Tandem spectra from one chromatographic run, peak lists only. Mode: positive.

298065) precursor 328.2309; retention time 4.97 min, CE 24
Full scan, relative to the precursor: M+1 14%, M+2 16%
[295.1208,43]
[250.1849,42]
[236.1504,39]
[213.1084,64]
[212.1053,62]
[195.0986,39]
[194.9085,60]
[184.1114,68]
[184.0589,43]
[163.0365,57]
[144.0560,49]
[140.1417,55]
[125.0602,100]
[122.1032,56]
[121.0625,36]
[115.0576,59]
[114.0890,74]
[110.0954,43]
[109.0630,80]
[108.0879,42]
[107.0854,62]
[102.0928,50]

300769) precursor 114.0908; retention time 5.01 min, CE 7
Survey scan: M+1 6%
[114.1517,1]
[114.0910,100]
[114.0521,2]

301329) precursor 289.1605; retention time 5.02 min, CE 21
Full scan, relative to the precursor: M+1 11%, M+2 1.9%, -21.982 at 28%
[289.1603,100]
[252.1772,1]
[226.1625,1]
[214.0571,1]
[211.1465,1]
[197.1373,1]
[171.0801,1]
[146.1168,1]
[143.0508,1]
[140.1417,1]
[132.1112,1]
[123.1173,1]
[117.0666,1]
[115.0505,2]

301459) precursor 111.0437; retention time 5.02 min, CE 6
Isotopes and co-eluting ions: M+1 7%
[111.0913,2]
[111.0437,100]
[110.0564,1]

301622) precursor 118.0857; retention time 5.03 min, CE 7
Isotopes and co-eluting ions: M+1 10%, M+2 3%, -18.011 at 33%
[118.0856,100]
[105.0711,1]

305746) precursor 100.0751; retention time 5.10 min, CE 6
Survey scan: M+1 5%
[100.1091,3]
[100.0751,100]
[100.0410,4]

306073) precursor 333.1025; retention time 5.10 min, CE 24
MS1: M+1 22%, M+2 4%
[333.1018,100]
[277.0518,1]
[264.8211,2]
[256.1481,2]
[231.0495,5]
[230.0448,35]
[219.0695,2]
[209.1131,2]
[203.0339,1]
[184.9643,2]
[165.0857,2]
[161.1332,1]
[159.0646,3]
[154.1200,1]
[143.1234,1]
[143.0508,1]
[142.1202,6]
[125.1133,2]
[124.1095,2]
[123.1176,2]
[118.0855,3]
[115.0361,2]

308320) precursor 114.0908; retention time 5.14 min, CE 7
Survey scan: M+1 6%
[114.0907,100]
[114.0664,4]

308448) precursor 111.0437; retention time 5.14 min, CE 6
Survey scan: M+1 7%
[111.1063,2]
[111.0915,3]
[111.0800,4]
[111.0434,100]

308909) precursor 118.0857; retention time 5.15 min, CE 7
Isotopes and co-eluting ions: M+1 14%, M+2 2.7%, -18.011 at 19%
[118.0856,100]
[115.0539,2]

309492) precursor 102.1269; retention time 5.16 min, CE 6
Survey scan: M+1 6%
[102.4601,2]
[102.4036,1]
[102.1267,100]
[102.0905,30]

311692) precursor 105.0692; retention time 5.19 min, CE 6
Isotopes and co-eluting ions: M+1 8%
[105.0693,100]
[103.0533,6]

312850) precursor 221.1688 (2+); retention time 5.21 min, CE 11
[380.2755,11]
[303.1989,6]
[302.1944,11]
[259.1740,7]
[258.1692,73]
[223.1296,4]
[221.1688,89]
[204.1445,5]
[202.1657,5]
[179.1415,6]
[177.0545,6]
[159.1155,4]
[149.0219,31]
[141.1445,8]
[140.1426,18]
[128.1057,4]
[124.1205,4]
[123.1160,76]
[111.0413,3]
[105.0679,6]
[102.0908,100]
[101.0583,3]

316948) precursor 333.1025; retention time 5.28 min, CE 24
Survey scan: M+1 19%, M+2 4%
[333.1019,100]
[298.1810,1]
[288.1930,2]
[255.1557,3]
[244.0607,2]
[239.9509,2]
[231.0527,5]
[230.0444,46]
[218.0397,1]
[215.1235,1]
[204.0425,1]
[165.0837,2]
[163.0702,2]
[154.1223,3]
[149.0927,2]
[149.0565,1]
[149.0183,2]
[142.1194,1]
[141.0905,1]
[114.9867,1]
[113.0605,2]
[100.0735,2]

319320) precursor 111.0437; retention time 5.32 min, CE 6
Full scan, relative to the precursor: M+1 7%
[111.0794,7]
[111.0433,100]

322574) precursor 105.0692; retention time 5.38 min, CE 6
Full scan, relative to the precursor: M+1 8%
[105.0688,100]
[103.0540,16]

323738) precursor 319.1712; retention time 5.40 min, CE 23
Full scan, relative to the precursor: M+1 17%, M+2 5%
[319.1713,100]
[301.1166,4]
[261.1311,4]
[252.9239,3]
[233.1123,6]
[218.1231,10]
[215.0862,4]
[215.0648,3]
[169.1028,3]
[159.0831,4]
[157.0970,4]
[146.1079,4]
[141.0916,6]
[126.9767,8]
[125.0543,3]
[123.0789,7]
[121.1019,4]
[121.0652,5]
[118.0894,3]
[109.0637,3]
[107.0501,4]
[102.0903,3]

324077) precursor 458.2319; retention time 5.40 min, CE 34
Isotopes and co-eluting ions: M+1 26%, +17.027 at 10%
[364.7689,4]
[313.1525,7]
[301.1108,3]
[295.9900,3]
[287.0866,3]
[241.1590,3]
[163.1235,3]
[153.0324,3]
[142.9384,2]
[130.0634,3]
[128.1054,3]
[126.0585,6]
[123.0784,3]
[121.0630,8]
[119.0474,4]
[118.0845,4]
[107.0835,3]
[106.0729,13]
[105.0687,100]
[102.0904,7]
[100.0696,2]

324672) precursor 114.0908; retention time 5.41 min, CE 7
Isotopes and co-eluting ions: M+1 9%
[114.1263,1]
[114.0905,100]
[114.0656,2]
[113.1065,7]
[113.0599,2]
[113.0455,2]

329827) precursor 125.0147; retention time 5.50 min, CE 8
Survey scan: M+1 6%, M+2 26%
[125.0958,1]
[125.0148,100]

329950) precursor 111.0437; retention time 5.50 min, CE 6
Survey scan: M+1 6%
[111.0798,5]
[111.0436,100]
[110.0590,2]

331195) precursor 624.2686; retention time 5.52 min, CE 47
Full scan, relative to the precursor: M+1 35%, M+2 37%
[238.0988,68]
[220.0873,42]
[207.0557,49]
[189.0463,12]
[179.0609,45]
[165.0438,4]
[163.0298,18]
[152.0241,8]
[149.0148,4]
[141.0088,2]
[128.0608,2]
[125.0148,100]
[117.0003,2]

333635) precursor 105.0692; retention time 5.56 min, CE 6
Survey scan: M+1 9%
[105.0688,100]
[103.0539,7]

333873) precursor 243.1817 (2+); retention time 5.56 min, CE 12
[424.3009,8]
[303.1971,4]
[302.1945,27]
[243.1825,29]
[184.1667,5]
[128.1060,7]
[124.1177,3]
[123.1164,35]
[103.0932,3]
[102.0910,100]

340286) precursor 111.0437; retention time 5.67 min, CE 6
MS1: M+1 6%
[111.0983,2]
[111.0808,2]
[111.0436,100]

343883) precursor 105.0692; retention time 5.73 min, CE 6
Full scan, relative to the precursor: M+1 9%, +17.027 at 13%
[105.0692,100]
[103.0536,14]

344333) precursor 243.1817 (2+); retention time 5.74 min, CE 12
[424.3032,6]
[303.1967,7]
[302.1934,40]
[245.1141,3]
[243.1805,28]
[206.1622,2]
[197.1914,2]
[196.1678,3]
[156.0806,2]
[142.1193,2]
[135.0425,5]
[129.0714,2]
[128.1056,5]
[123.1163,29]
[103.8717,3]
[103.0951,3]
[102.0910,100]

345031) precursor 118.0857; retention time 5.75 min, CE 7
[118.0853,100]
[101.0164,1]

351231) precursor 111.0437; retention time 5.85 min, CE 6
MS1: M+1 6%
[111.0749,3]
[111.0437,100]

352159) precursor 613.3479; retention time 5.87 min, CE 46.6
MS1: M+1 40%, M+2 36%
[415.2094,5]
[398.2560,6]
[390.1128,4]
[302.1391,3]
[250.8027,7]
[248.8039,5]
[238.0980,100]
[235.1105,6]
[232.1340,5]
[220.0886,66]
[207.0833,4]
[207.0552,100]
[194.9626,6]
[192.9875,5]
[187.0168,9]
[182.8868,4]
[179.0611,97]
[163.0312,27]
[153.0715,4]
[152.0262,4]
[149.0139,6]
[125.0152,86]

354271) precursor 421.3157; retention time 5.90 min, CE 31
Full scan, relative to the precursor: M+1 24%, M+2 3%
[377.2614,32]
[376.3257,3]
[376.2577,100]
[303.1879,3]
[302.1850,15]
[293.1857,8]
[292.2010,11]
[218.1274,2]
[209.1262,5]

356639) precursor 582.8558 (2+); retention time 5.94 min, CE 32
[414.2051,4]
[409.1371,2]
[407.1164,5]
[395.7316,34]
[395.2311,100]
[376.2541,3]
[302.1820,3]
[216.8605,4]
[194.9625,4]

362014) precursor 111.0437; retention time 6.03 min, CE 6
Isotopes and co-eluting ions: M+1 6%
[111.4272,1]
[111.2715,1]
[111.0797,3]
[111.0430,100]
[110.0693,1]

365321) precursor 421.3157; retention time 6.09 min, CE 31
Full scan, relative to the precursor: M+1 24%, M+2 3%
[377.2602,36]
[376.2578,100]
[358.2449,3]
[303.1852,3]
[302.1851,15]
[293.1846,9]
[292.1995,8]
[218.1263,2]
[209.1273,5]

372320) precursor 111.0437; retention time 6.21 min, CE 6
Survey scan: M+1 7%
[111.0795,2]
[111.0436,100]
[110.0776,1]

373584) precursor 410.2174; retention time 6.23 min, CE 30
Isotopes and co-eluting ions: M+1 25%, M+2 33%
[410.2195,58]
[378.2589,23]
[377.2594,100]
[376.2591,44]
[353.2043,6]
[337.1438,7]
[336.1467,32]
[327.1600,8]
[327.1421,14]
[326.1602,35]
[309.1295,6]
[303.1870,21]
[302.1830,23]
[294.1884,11]
[293.2014,16]
[292.2010,8]
[275.1712,9]
[243.0870,22]
[242.1033,21]
[219.1284,7]
[209.1277,7]
[126.0755,6]

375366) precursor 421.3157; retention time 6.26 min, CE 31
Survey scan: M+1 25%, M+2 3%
[377.2602,31]
[376.2579,100]
[358.2503,3]
[303.1880,3]
[302.1841,14]
[293.1855,10]
[292.1987,13]
[275.1746,4]
[210.1300,2]
[209.1273,7]

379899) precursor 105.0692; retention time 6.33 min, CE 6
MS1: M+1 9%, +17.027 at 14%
[105.0693,100]
[103.0530,9]

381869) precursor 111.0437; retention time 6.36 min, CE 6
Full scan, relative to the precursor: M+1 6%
[111.0796,2]
[111.0438,100]
[110.0665,1]

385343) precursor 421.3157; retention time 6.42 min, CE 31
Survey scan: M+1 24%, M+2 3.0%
[377.2599,38]
[376.2562,100]
[303.1867,3]
[302.1842,16]
[294.1853,2]
[293.1827,11]
[292.2012,4]
[218.1275,3]
[209.1260,6]
[125.0689,3]

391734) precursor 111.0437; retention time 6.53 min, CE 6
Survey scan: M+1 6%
[111.0779,6]
[111.0438,100]
[110.0727,1]

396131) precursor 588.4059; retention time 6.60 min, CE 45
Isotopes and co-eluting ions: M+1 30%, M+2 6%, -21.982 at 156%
[588.4066,100]
[586.4519,1]
[570.3983,1]
[540.2969,1]
[499.2245,1]
[475.3177,1]
[417.2629,2]
[291.2045,1]
[217.1233,1]
[202.1066,1]
[164.9173,1]
[161.0951,1]
[103.0206,1]

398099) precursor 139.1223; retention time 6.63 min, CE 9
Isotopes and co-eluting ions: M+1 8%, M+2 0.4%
[139.1222,100]
[111.0440,1]
[108.0803,1]

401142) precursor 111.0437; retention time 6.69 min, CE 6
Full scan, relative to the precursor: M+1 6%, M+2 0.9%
[111.0810,1]
[111.0437,100]
[110.0663,1]

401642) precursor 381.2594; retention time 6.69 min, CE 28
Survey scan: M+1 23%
[381.2575,80]
[363.2216,3]
[294.2021,3]
[283.1543,3]
[276.1135,3]
[212.1051,3]
[185.1501,4]
[173.1305,2]
[173.0769,25]
[172.0653,6]
[171.0613,100]
[161.1244,2]
[159.1173,6]
[148.1183,2]
[134.1032,3]
[133.1001,3]
[109.0644,4]
[108.0875,3]

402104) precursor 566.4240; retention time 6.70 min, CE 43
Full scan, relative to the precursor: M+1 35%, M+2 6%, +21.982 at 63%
[566.4257,23]
[548.4146,17]
[435.3251,13]
[339.2708,17]
[326.1100,8]
[322.2453,28]
[279.0852,7]
[233.1495,9]
[228.1570,23]
[227.2010,9]
[227.1742,24]
[226.1895,29]
[209.1659,55]
[202.1020,12]
[187.1115,9]
[184.0713,13]
[137.0259,8]
[134.0943,10]
[133.0844,25]
[119.0839,33]
[114.0902,100]
[106.9471,18]

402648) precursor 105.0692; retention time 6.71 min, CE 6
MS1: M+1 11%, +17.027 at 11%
[105.0687,100]
[103.0542,11]

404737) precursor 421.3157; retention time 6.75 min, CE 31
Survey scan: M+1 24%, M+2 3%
[377.2599,31]
[376.2571,100]
[303.1859,2]
[302.1832,17]
[293.1826,11]
[292.1996,7]
[275.1718,4]
[209.1268,9]

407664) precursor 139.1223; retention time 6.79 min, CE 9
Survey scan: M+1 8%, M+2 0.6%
[139.1221,100]
[121.0281,2]
[115.0538,3]

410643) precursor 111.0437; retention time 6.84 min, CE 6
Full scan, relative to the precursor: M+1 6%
[111.0808,5]
[111.0434,100]

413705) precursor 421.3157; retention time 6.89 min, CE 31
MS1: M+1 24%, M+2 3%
[377.2605,31]
[376.2586,100]
[358.2457,3]
[303.1888,2]
[302.1859,14]
[294.1850,2]
[293.1850,9]
[292.1999,16]
[209.1275,6]

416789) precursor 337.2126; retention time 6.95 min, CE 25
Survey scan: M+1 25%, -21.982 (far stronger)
[310.1335,13]
[308.0884,17]
[303.3025,19]
[294.0901,5]
[293.1686,9]
[278.2008,8]
[250.1205,30]
[209.1578,21]
[209.1318,44]
[203.1428,20]
[201.0455,17]
[176.1491,32]
[174.9171,5]
[167.1205,5]
[159.1149,19]
[159.0493,20]
[150.0275,30]
[149.0269,40]
[129.0690,25]
[127.0346,100]
[121.1027,12]

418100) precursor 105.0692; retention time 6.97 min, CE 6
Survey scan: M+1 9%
[105.0689,100]
[103.0534,13]

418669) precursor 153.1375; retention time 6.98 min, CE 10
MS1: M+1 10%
[153.1374,100]
[151.1216,1]
[125.1077,2]
[122.0295,2]
[121.0282,45]
[110.0517,3]
[107.0851,1]

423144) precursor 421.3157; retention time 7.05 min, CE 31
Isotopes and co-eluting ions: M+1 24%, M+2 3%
[377.2600,30]
[376.2570,100]
[358.2480,3]
[303.1883,4]
[302.1833,23]
[294.1843,2]
[293.1860,7]
[292.1996,10]
[218.1270,3]
[209.1267,5]
[208.1427,4]
[135.1168,10]
[121.0990,3]
[109.1012,4]
[107.0840,5]

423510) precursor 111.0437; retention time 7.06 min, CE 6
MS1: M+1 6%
[111.0791,4]
[111.0438,100]

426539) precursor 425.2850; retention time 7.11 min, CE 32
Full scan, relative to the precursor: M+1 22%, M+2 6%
[425.2834,45]
[423.3245,4]
[408.1740,4]
[379.2664,7]
[378.2657,28]
[377.2581,5]
[320.2236,4]
[304.1888,4]
[303.1882,6]
[293.2093,4]
[262.1287,4]
[217.1009,8]
[216.0898,6]
[215.0880,100]
[203.1828,4]
[173.0797,4]
[171.1337,6]
[171.1115,4]
[171.0645,6]
[137.0560,4]
[129.0497,8]
[127.0355,3]

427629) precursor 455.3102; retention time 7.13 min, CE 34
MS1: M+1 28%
[455.3123,100]
[453.1756,15]
[435.3248,14]
[410.2145,13]
[398.2159,15]
[362.1403,41]
[257.1855,30]
[238.1749,12]
[227.1913,14]
[206.1172,16]
[204.1112,30]
[185.1688,17]
[171.1347,19]
[170.1507,20]
[167.1431,12]
[165.0906,20]
[154.1276,15]
[142.9344,25]
[142.1235,23]
[125.0570,21]
[124.1124,22]
[114.0889,70]

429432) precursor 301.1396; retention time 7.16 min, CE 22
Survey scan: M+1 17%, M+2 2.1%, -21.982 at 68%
[301.1425,100]
[282.2234,55]
[242.2014,14]
[204.1408,14]
[200.1513,52]
[186.1323,33]
[171.1196,21]
[164.0775,14]
[161.1332,8]
[153.1275,36]
[125.0570,14]
[121.0644,18]
[119.0856,53]
[111.0769,27]
[109.0997,81]
[107.0833,12]

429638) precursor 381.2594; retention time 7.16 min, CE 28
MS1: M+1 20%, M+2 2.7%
[381.2575,100]
[338.2120,2]
[319.2148,2]
[295.2056,2]
[252.1786,7]
[219.1158,4]
[206.0008,3]
[192.0421,3]
[173.0789,11]
[172.0640,4]
[171.0613,100]
[167.0395,3]
[149.0948,4]
[131.0468,3]
[129.0517,3]
[116.0704,2]
[105.0818,8]

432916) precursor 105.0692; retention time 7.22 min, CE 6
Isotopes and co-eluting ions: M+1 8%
[105.0695,100]
[103.0561,5]

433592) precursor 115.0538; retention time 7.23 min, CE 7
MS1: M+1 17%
[115.0536,100]
[114.0960,2]
[114.0407,2]

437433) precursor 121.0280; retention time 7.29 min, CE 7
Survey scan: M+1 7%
[121.1004,5]
[121.0776,2]
[121.0283,100]

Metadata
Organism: Homo sapiens
Acquired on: Agilent 6550 QTOF
Method: RPLC positive mode
Clinical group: unexplained infertility
Material: follicular fluid
Run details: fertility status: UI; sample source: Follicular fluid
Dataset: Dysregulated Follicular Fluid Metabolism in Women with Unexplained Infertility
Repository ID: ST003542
